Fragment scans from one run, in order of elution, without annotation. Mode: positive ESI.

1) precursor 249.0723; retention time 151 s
       m/z  INTENSITY
  249.0741       1.00
  229.0706       0.05
  221.1163       0.06
  215.0249       0.06
  213.1342       0.05
  207.1244       0.04
  205.0903       0.05
  202.0888       0.05
  199.0791       0.06
  183.0585       0.05
  175.0007       0.04
  165.9930       0.05
  163.0773       0.05
  155.0628       0.12
  153.0916       0.04
  145.8945       0.05
  139.1129       0.06
  133.0700       0.06
  126.9747       0.04
  118.0824       0.04
  107.0866       0.05
  105.0328       0.07

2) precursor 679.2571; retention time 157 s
       m/z  INTENSITY
  677.1245       0.04
  640.2052       0.03
  468.9911       0.03
  366.1361       0.31
  366.0975       0.03
  365.1370       1.00
  363.1051       0.03
  339.1793       0.03
  338.1033       0.06
  337.1020       0.61
  337.0448       0.04
  319.1216       0.04
  313.0371       0.03
  305.1886       0.03
  277.1195       0.03
  256.0468       0.03
  236.0988       0.03
  235.1373       0.03
  222.0749       0.04
  221.0164       0.03
  179.0053       0.03
  149.0549       0.03

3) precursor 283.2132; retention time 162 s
       m/z  INTENSITY
  283.2131       1.00
  270.0180       0.08
  267.2652       0.10
  265.1515       0.08
  265.0555       0.08
  264.0538       0.09
  263.1739       0.08
  251.1189       0.25
  249.1563       0.12
  245.1337       0.11
  231.1097       0.08
  184.0696       0.10
  167.0771       0.11
  163.1082       0.08
  160.9893       0.08
  146.0592       0.07
  123.0395       0.30
  116.9760       0.11
  113.0878       0.12
  112.0866       0.62
   93.0649       0.08
   81.0676       0.07

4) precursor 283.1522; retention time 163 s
       m/z  INTENSITY
  283.1512       1.00
  281.1367       0.18
  273.1692       0.11
  270.0577       0.14
  265.1466       0.14
  251.1268       0.23
  246.1171       0.10
  239.1445       0.10
  238.1655       0.13
  237.0305       0.11
  210.0578       0.11
  189.0049       0.11
  183.1037       0.12
  181.0484       0.30
  167.0677       0.16
  161.0169       0.11
  129.0948       0.11
  124.0435       0.19
  123.0417       0.75
  112.0853       0.29
  110.9763       0.10
   97.0276       0.10

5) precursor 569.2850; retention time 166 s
       m/z  INTENSITY
  562.3452       0.22
  521.1218       0.25
  491.1455       0.22
  473.1217       0.22
  433.9182       0.26
  387.1126       0.25
  367.2062       0.23
  363.1401       0.22
  360.0213       0.22
  345.1325       0.32
  337.1076       0.53
  331.1017       0.30
  325.2151       0.28
  319.1150       0.35
  280.1973       0.27
  278.0618       0.22
  267.1273       0.48
  249.1111       1.00
  238.0336       0.22
  227.0936       0.22
  195.1175       0.28
  189.0928       0.24

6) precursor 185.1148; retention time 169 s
       m/z  INTENSITY
  185.1162       1.00
  181.0136       0.05
  176.0239       0.04
  175.0624       0.09
  170.0568       0.06
  167.1064       0.06
  163.0821       0.05
  159.9637       0.04
  151.0700       0.06
  131.0520       0.05
  129.0897       0.05
  121.1002       0.05
  117.9786       0.10
  109.0959       0.06
  105.0351       0.07
   97.9694       0.04
   89.0603       0.08

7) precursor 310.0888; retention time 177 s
       m/z  INTENSITY
  301.0572       0.65
  263.0761       0.69
  239.1821       0.73
  235.0744       1.00
  217.0623       0.65
  207.0566       0.69
  205.0794       0.59
  190.9678       0.63
  188.9286       0.82
  181.0838       0.65
  175.0743       0.57
  160.9954       0.57
  153.1259       0.59
  141.9908       0.59
  141.0676       0.61
  134.9556       0.57
  128.9878       0.59
  125.0956       0.67
  119.9374       0.65
  108.9984       0.69
  102.0674       0.59
   97.0290       0.96

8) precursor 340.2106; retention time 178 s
       m/z  INTENSITY
  338.1085       1.00
  337.1110       0.04
  323.1406       0.06
  303.0582       0.04
  293.1788       0.05
  265.1654       0.06
  261.0515       0.05
  249.1077       0.04
  235.0938       0.04
  199.1257       0.04
  180.1001       0.05
  177.1093       0.07
  175.0933       0.04
  168.0705       0.08
  163.0751       0.37
  155.0981       0.11
  133.0841       0.27
  129.0912       0.05
  128.0626       0.05
  105.0330       0.17
  102.0652       0.13
   89.0574       0.43

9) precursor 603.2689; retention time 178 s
       m/z  INTENSITY
  433.1743       0.04
  419.1595       0.02
  417.1712       0.03
  416.1651       0.19
  415.1646       1.00
  337.1038       0.02
  281.0885       0.02
  265.0881       0.01
  264.0856       0.04
  263.0800       0.34
  246.0779       0.02
  245.0696       0.36
  228.0649       0.01
  227.0592       0.17
  209.0487       0.02

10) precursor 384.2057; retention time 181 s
       m/z  INTENSITY
  384.2030       1.00
  382.2013       0.19
  381.6969       0.09
  373.7185       0.07
  367.0938       0.06
  347.1995       0.06
  329.0954       0.04
  309.1393       0.04
  267.0991       0.04
  248.0853       0.04
  227.0906       0.04
  219.0784       0.04
  188.1028       0.10
  187.0671       0.04
  183.0317       0.03
  177.1227       0.07
  164.0462       0.04
  152.0629       0.06
  148.0858       0.04
  116.0689       0.04
   89.0583       0.08
   87.0428       0.07

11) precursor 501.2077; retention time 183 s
       m/z  INTENSITY
  501.2121       1.00
  498.1892       0.12
  439.0889       0.05
  426.1189       0.06
  418.1265       0.05
  408.1116       0.06
  369.1272       0.05
  343.0384       0.05
  327.1714       0.07
  311.0309       0.05
  297.1193       0.06
  289.1850       0.05
  284.0588       0.06
  268.1001       0.10
  259.0216       0.06
  223.0939       0.06
  222.1266       0.05
  215.0363       0.06
  211.0459       0.08
  165.1004       0.05
  151.0413       0.06
  148.0596       0.09

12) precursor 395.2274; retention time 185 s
       m/z  INTENSITY
  384.2434       0.16
  337.1045       0.20
  330.1503       0.10
  276.1492       0.11
  265.1646       0.08
  262.1547       0.21
  239.1432       0.08
  233.0827       0.13
  221.1362       0.35
  200.1253       0.13
  188.1043       0.19
  177.1099       0.26
  167.0995       0.09
  166.0903       0.42
  164.1014       0.15
  155.1017       0.09
  146.1002       0.09
  144.0771       0.33
  143.1077       0.12
  133.0849       1.00
   90.0666       0.08
   89.0593       0.83

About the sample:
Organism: Homo sapiens
MS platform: maXis
Study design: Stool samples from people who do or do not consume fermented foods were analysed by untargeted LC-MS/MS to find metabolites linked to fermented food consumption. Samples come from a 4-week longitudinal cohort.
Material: feces
Data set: Danone fermentation study
